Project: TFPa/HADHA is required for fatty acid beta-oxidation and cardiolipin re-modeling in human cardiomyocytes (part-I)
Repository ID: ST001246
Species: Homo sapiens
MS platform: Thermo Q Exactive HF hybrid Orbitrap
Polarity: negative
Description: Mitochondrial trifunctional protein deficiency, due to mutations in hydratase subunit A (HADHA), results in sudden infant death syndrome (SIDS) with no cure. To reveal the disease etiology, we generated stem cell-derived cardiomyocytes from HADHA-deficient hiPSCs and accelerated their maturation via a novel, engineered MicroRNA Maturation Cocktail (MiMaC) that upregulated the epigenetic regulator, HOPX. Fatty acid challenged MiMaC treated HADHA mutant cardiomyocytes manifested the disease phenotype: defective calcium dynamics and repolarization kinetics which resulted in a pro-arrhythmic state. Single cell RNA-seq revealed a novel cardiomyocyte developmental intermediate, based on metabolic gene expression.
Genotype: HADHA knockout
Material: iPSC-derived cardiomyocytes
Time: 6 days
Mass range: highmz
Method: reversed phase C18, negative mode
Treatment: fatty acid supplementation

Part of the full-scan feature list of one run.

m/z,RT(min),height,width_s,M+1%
1243.756,4.13,3.2e4,3,69
1585.080,4.14,2.5e4,2,-
1485.073,4.14,1.9e4,2,84
1630.041,4.15,1.2e5,2,96
1568.041,4.15,7.4e4,2,84
1594.058,4.15,6.7e4,2,89
1606.040,4.15,6.4e4,2,97
1658.080,4.15,6.1e4,2,92
1545.047,4.15,4.7e4,2,-
1533.041,4.15,4.6e4,2,89
1507.031,4.15,4.6e4,2,79
1684.096,4.15,4.4e4,2,87
1628.019,4.15,4.3e4,3,104
1583.057,4.15,4.2e4,2,100
1499.086,4.15,4.2e4,2,44
1446.055,4.15,4.1e4,2,86
1555.019,4.15,4.0e4,2,91
1655.047,4.15,3.6e4,3,-
1524.106,4.15,3.5e4,2,99
1653.027,4.15,3.3e4,3,-
1646.073,4.15,3.1e4,2,-
1706.079,4.15,3.0e4,2,95
1566.023,4.15,2.8e4,2,87
1622.099,4.15,2.8e4,2,90
1618.056,4.15,2.7e4,2,-
1530.086,4.15,2.6e4,2,-
1506.025,4.15,2.3e4,2,-
1531.070,4.15,2.2e4,1,-
1722.089,4.15,2.1e4,2,-
1712.042,4.15,2.0e4,2,-
1492.011,4.15,1.9e4,2,108
1551.076,4.15,1.9e4,2,110
1518.024,4.15,1.2e5,2,82
1494.028,4.15,1.1e5,2,80
1572.075,4.15,1.0e5,2,89
1516.010,4.15,6.8e4,2,82
1560.091,4.15,5.5e4,2,101
1241.775,4.15,4.0e4,3,79
1593.049,4.15,2.3e4,3,-
1600.024,4.15,2.0e4,2,86
1425.017,4.16,4.4e4,2,80
1537.024,4.16,2.5e4,2,92
1515.021,4.16,1.8e4,2,-
1479.706,4.16,3.9e4,2,83
1285.686,4.17,1.2e5,2,79
1361.718,4.17,3.1e4,2,77
1397.702,4.17,2.8e4,2,94
1367.689,4.17,2.6e4,2,81
1823.851,4.17,2.2e4,1,104
1335.702,4.17,2.1e4,3,82
1283.666,4.17,1.8e4,2,81
1799.728,4.17,3.6e4,2,-
1796.748,4.17,1.8e4,2,-
1781.730,4.18,5.6e4,2,117
1423.715,4.18,4.3e4,2,89
1797.730,4.18,3.4e4,2,143
1800.730,4.18,2.0e4,2,39
1322.681,4.18,1.9e4,2,78
1463.712,4.18,1.7e4,2,80
1795.745,4.18,1.7e4,2,-
1491.709,4.18,1.6e4,2,-
1718.909,4.19,3.4e4,2,59
1387.795,4.19,1.8e4,3,-
1849.866,4.19,1.8e4,2,132
1505.722,4.20,6.9e4,2,75
1717.905,4.20,3.6e4,1,-
1237.697,4.20,8.4e4,3,62
1393.705,4.20,5.2e4,2,81
1680.075,4.20,2.7e4,3,95
1794.092,4.20,2.3e4,2,90
1640.064,4.20,4.0e4,2,77
1603.006,4.20,2.5e4,4,107
1247.725,4.21,9.3e4,3,71
1201.719,4.21,7.2e4,3,68
1658.070,4.21,6.0e4,7,80
1544.041,4.21,5.5e4,4,89
1329.728,4.21,2.9e4,3,-
1264.719,4.21,2.6e4,2,77
1627.011,4.21,1.8e4,4,-
1647.084,4.21,9.7e4,2,58
1618.080,4.21,9.0e4,2,89
1569.052,4.21,7.3e4,3,-
1575.082,4.21,5.8e4,2,27
1582.040,4.21,5.3e4,4,-
1772.109,4.21,4.6e4,2,110
1521.055,4.21,4.0e4,4,-
1758.094,4.21,2.5e4,2,-
1579.984,4.21,2.4e4,4,-
1706.076,4.21,2.0e4,5,89
1952.258,4.21,1.7e4,2,76
1594.051,4.21,6.3e4,3,69
1561.062,4.21,6.2e4,3,38
1533.039,4.21,3.6e4,3,-
1283.723,4.21,3.5e4,3,68
1765.080,4.21,3.4e4,3,-
1344.747,4.21,3.2e4,3,34
1704.060,4.21,2.2e4,4,-
1297.877,4.21,2.1e4,3,-
1670.065,4.21,2.1e4,2,107
1474.087,4.22,7.1e4,3,94
